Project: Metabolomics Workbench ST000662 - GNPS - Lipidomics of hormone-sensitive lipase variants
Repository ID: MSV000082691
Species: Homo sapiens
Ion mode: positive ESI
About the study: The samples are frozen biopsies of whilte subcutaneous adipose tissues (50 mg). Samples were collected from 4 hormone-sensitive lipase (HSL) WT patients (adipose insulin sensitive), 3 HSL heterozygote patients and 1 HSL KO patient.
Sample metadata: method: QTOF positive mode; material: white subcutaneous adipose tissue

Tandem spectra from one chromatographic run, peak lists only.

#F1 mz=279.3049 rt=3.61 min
tall [over 25%]: m/z 149.024; 201.045
medium [5 to 25%]: m/z 98.976; 121.030; 158.997; 159.032; 205.087
short [up to 5%]: m/z 57.074; 83.091; 173.052

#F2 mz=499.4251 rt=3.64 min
tall [over 25%]: m/z 59.063; 439.283; 457.301
medium [5 to 25%]: m/z 338.258; 420.357; 439.255; 464.371; 467.345; 481.438; 499.430

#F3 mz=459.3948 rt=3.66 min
tall [over 25%]: m/z 59.064; 459.391
medium [5 to 25%]: m/z 347.159; 403.232; 417.337; 441.336; 442.320
short [up to 5%]: m/z 195.040; 396.339; 424.356

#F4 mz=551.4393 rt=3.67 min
tall [over 25%]: m/z 59.064; 551.442
medium [5 to 25%]: m/z 195.037; 427.347; 431.261; 443.350; 445.367; 534.448
short [up to 5%]: m/z 533.217; 549.657

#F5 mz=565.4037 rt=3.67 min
tall [over 25%]: m/z 195.037; 371.055
medium [5 to 25%]: m/z 116.969; 310.998; 329.009; 565.409
short [up to 5%]: m/z 268.953; 353.044; 372.059

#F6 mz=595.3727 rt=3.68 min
tall [over 25%]: m/z 195.035; 595.380
medium [5 to 25%]: m/z 59.064; 100.111; 401.192; 427.357; 443.355; 445.374; 535.339; 578.467

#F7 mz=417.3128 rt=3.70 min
tall [over 25%]: m/z 59.063; 417.317
medium [5 to 25%]: m/z 151.076; 195.035; 205.122; 223.131; 382.340; 399.308; 399.342; 400.344

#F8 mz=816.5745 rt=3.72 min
tall [over 25%]: m/z 816.572
medium [5 to 25%]: m/z 184.073; 798.561
short [up to 5%]: m/z 657.503; 676.445; 716.478; 716.505; 758.568; 799.608; 813.987

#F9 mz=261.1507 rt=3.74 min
tall [over 25%]: m/z 98.977; 99.978; 141.007; 201.044
medium [5 to 25%]: m/z 140.003; 159.032; 159.995; 178.064; 201.069; 220.103

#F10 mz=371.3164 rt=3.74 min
tall [over 25%]: m/z 116.969; 195.036; 329.007
medium [5 to 25%]: m/z 59.065; 129.055; 147.064; 259.186; 268.950; 310.996; 353.048

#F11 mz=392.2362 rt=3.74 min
tall [over 25%]: m/z 149.023; 150.026; 392.237
medium [5 to 25%]: m/z 167.034; 168.038; 280.162
short [up to 5%]: m/z 71.089; 320.143; 321.154; 375.350

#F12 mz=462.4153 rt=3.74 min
tall [over 25%]: m/z 165.091; 445.383
medium [5 to 25%]: m/z 153.055; 177.095; 195.123; 403.361; 420.355; 427.365; 444.351; 444.384
